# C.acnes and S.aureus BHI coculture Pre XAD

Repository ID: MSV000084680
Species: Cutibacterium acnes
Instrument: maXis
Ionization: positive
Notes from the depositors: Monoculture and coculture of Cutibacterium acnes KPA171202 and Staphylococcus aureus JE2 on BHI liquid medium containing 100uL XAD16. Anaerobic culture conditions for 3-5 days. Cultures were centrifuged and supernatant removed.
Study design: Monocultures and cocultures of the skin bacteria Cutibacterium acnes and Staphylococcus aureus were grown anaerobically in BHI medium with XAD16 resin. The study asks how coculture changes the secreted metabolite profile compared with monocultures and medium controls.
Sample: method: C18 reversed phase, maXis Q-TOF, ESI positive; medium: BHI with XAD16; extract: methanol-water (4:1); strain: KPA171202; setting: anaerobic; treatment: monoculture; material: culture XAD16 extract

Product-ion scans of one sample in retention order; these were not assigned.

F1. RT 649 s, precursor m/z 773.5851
- Dominant (over 50%): 219.1738 773.5850
- Minor (5 to 20%): 220.1770
- Trace (up to 5%): 291.1757 325.1636 355.0687 509.3397 510.3382 511.3587 715.5014

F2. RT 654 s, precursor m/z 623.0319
- Dominant (over 50%): 540.0053 623.0319
- Major (20 to 50%): 393.9713 475.9939 477.9886 558.0206
- Minor (5 to 20%): 331.9531 413.9750 455.9859 541.0124

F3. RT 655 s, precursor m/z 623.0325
- Dominant (over 50%): 540.0068 623.0329
- Major (20 to 50%): 393.9699 413.9790 455.9862 475.9913 477.9916 558.0179
- Minor (5 to 20%): 415.9753 541.0089

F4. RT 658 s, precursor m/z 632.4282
- Dominant (over 50%): 632.4275
- Major (20 to 50%): 157.1245
- Minor (5 to 20%): 99.0815 215.1640 229.1516 353.2262 371.2447 429.2822 487.3233
- Trace (up to 5%): 233.1715

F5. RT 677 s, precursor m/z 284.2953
- Dominant (over 50%): 284.2917
- Minor (5 to 20%): 102.0909 181.0498 225.1644 240.2706
- Trace (up to 5%): 98.0981 165.1635 210.1130 226.1613 254.1081

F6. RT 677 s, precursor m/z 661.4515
- Dominant (over 50%): 661.4532
- Major (20 to 50%): 157.1222
- Minor (5 to 20%): 206.1402 215.1661 353.2292 429.2822 487.3235 602.4108 659.5073 659.5527

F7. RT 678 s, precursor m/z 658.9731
- Dominant (over 50%): 157.1210
- Major (20 to 50%): 215.1624 429.2799
- Minor (5 to 20%): 117.0904 175.1389 206.1417 235.1600 295.1887 447.2991 487.3189

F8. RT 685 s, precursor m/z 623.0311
- Dominant (over 50%): 540.0057 623.0309
- Major (20 to 50%): 393.9712 455.9859 477.9907
- Minor (5 to 20%): 331.9490 415.9710 475.9975 478.9854 558.0182

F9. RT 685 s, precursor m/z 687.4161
- Dominant (over 50%): 687.4153
- Minor (5 to 20%): 223.0621 645.3727 646.3614 685.4360
- Trace (up to 5%): 123.0457 297.0817 421.1628 497.2827 537.4952

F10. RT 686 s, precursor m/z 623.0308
- Dominant (over 50%): 477.9921 540.0067 623.0349
- Major (20 to 50%): 393.9701 455.9871 475.9902 558.0153
- Minor (5 to 20%): 331.9532 413.9753 415.9737

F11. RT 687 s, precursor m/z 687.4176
- Dominant (over 50%): 687.4177
- Major (20 to 50%): 685.4382
- Minor (5 to 20%): 235.1459 645.3736 646.3723
- Trace (up to 5%): 137.0591 288.0998 342.1088 412.1551

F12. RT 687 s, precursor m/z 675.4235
- Dominant (over 50%): 675.4198
- Minor (5 to 20%): 120.0070 229.1127 293.0521 342.0889 515.2827

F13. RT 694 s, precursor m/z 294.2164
- Dominant (over 50%): 249.1574
- Major (20 to 50%): 221.1639 247.1436 294.2165
- Minor (5 to 20%): 125.0717 134.0997 137.0668 191.1197 222.1661 250.1639

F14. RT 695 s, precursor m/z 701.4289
- Dominant (over 50%): 701.4302
- Trace (up to 5%): 133.0944 161.0156 234.0391 249.1136 359.0303 419.3471 601.3703 654.2903 699.5633

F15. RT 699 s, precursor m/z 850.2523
- Dominant (over 50%): 299.0629 355.0702 359.0319
- Major (20 to 50%): 223.0665 285.0105 356.0712 357.0674 371.1046 429.0897
- Minor (5 to 20%): 373.0817

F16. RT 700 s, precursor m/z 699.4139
- Dominant (over 50%): 699.4124
- Minor (5 to 20%): 225.1088 547.2504 583.2100 662.4484 696.2930
- Trace (up to 5%): 264.0838 310.3192 318.1900 355.0711

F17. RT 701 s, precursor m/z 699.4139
- Dominant (over 50%): 699.4164
- Minor (5 to 20%): 109.1043 137.1334 285.1107 295.1238 302.1411 303.0276 623.3873 624.4048 697.5042

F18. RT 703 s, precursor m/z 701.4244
- Dominant (over 50%): 701.4312
- Major (20 to 50%): 699.4125
- Minor (5 to 20%): 355.0705
- Trace (up to 5%): 359.0250 497.4504

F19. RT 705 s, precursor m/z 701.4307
- Dominant (over 50%): 701.4271
- Major (20 to 50%): 699.4103
- Minor (5 to 20%): 156.0800 176.0724 227.0297 259.1223 375.2171 399.1794 661.0134 699.3018

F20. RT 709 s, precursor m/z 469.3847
- Dominant (over 50%): 469.3860
- Trace (up to 5%): 104.9936 110.1031 165.0027 189.0153 221.0822 311.3054 324.1341 329.1700 467.2159

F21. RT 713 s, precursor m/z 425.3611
- Dominant (over 50%): 425.3610
- Minor (5 to 20%): 121.0619 205.1161 215.1442 237.1156 298.1667 378.2315 379.2181 382.2380 423.2048

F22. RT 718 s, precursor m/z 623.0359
- Dominant (over 50%): 540.0040 623.0291
- Major (20 to 50%): 455.9888 475.9923 477.9885 541.0016 558.0143
- Minor (5 to 20%): 352.9462 393.9709 416.9646

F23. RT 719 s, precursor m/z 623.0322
- Dominant (over 50%): 477.9914 540.0058 558.0146 623.0331
- Major (20 to 50%): 393.9704 415.9732 455.9808 475.9917
- Minor (5 to 20%): 331.9577 457.9727

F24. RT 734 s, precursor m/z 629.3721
- Dominant (over 50%): 629.3728
- Minor (5 to 20%): 627.4831
- Trace (up to 5%): 103.0760 231.1277 280.1718 493.3050 586.2498 627.3273

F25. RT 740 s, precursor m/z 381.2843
- Dominant (over 50%): 291.1684 336.2272 381.2851
- Major (20 to 50%): 225.1620 234.1109
- Minor (5 to 20%): 126.0887 180.1040 236.1270 279.1717 292.1751

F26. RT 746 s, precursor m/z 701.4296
- Dominant (over 50%): 701.4301
- Minor (5 to 20%): 288.1194
- Trace (up to 5%): 121.0782 279.1525 355.0637 364.2253 660.9970

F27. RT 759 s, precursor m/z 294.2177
- Dominant (over 50%): 249.1584
- Major (20 to 50%): 125.0718 193.1326 221.1662 248.1456 294.2145
- Minor (5 to 20%): 134.0977 247.1461 250.1644 292.2006

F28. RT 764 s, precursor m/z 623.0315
- Dominant (over 50%): 540.0073 623.0314
- Major (20 to 50%): 455.9865 475.9928 477.9951 558.0118 621.4115
- Minor (5 to 20%): 201.9663 393.9748 415.9757

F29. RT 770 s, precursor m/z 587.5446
- Dominant (over 50%): 587.5458
- Minor (5 to 20%): 109.0986 164.9966 201.1147 206.2032 362.1757 438.1949 523.1671 530.3908 558.0052

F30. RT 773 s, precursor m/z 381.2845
- Dominant (over 50%): 291.1708 336.2255 381.2870
- Major (20 to 50%): 234.1149
- Minor (5 to 20%): 126.0931 206.1174 225.1594 236.1245 293.1827 337.2221

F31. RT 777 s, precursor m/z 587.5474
- Dominant (over 50%): 587.5443
- Trace (up to 5%): 132.1043 132.9854 172.0310 184.9799 190.0402 218.1058 229.0977 236.1568 405.2278

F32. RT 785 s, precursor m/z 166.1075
- Dominant (over 50%): 124.0871
- Major (20 to 50%): 107.0592 125.0860 148.0856
- Minor (5 to 20%): 109.0774 122.0697 123.0931 149.0847 164.1028
- Trace (up to 5%): 134.0689

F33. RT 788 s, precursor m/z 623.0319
- Dominant (over 50%): 540.0060 623.0318
- Major (20 to 50%): 393.9707 455.9871 475.9925 477.9880 558.0167
- Minor (5 to 20%): 413.9762 415.9716 541.0097

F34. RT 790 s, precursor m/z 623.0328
- Dominant (over 50%): 540.0061 623.0324
- Major (20 to 50%): 393.9700 475.9937 477.9893 558.0175
- Minor (5 to 20%): 331.9550 413.9767 455.9890 541.0118

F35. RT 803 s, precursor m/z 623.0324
- Dominant (over 50%): 540.0059 623.0318
- Major (20 to 50%): 393.9709 455.9871 475.9942 477.9897 558.0172
- Minor (5 to 20%): 413.9774 415.9729 541.0099

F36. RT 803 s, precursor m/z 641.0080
- Dominant (over 50%): 602.0248
- Major (20 to 50%): 152.0570 173.1248 241.0860 244.1262 556.7812 567.9281 622.0303 623.0103 637.2072

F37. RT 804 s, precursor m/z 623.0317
- Dominant (over 50%): 540.0056 623.0320
- Major (20 to 50%): 393.9702 475.9937 477.9882 558.0159
- Minor (5 to 20%): 413.9764 415.9719 455.9866 541.0095

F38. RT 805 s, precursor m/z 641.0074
- Dominant (over 50%): 602.0199 622.0325
- Major (20 to 50%): 97.0249 526.4200 539.7889 574.3897 611.2075
- Minor (5 to 20%): 152.0594 393.9626 518.0145

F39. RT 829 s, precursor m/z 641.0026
- Dominant (over 50%): 602.0301 603.0289
- Major (20 to 50%): 125.9959 229.1317 415.4878 439.4503 539.3970 575.9226 622.0371

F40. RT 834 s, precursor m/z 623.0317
- Dominant (over 50%): 540.0061 623.0320
- Major (20 to 50%): 393.9692 475.9933 477.9894 558.0157
- Minor (5 to 20%): 413.9759 415.9717 455.9874 541.0097

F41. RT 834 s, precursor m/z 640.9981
- Dominant (over 50%): 602.0181
- Major (20 to 50%): 167.0835 211.1474 252.8857 515.1981 603.0300
- Minor (5 to 20%): 326.8699 364.0800 537.0457 572.8226

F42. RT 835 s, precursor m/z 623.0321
- Dominant (over 50%): 540.0057 623.0319
- Major (20 to 50%): 393.9689 455.9857 475.9932 477.9895 558.0151
- Minor (5 to 20%): 413.9767 415.9712 541.0082
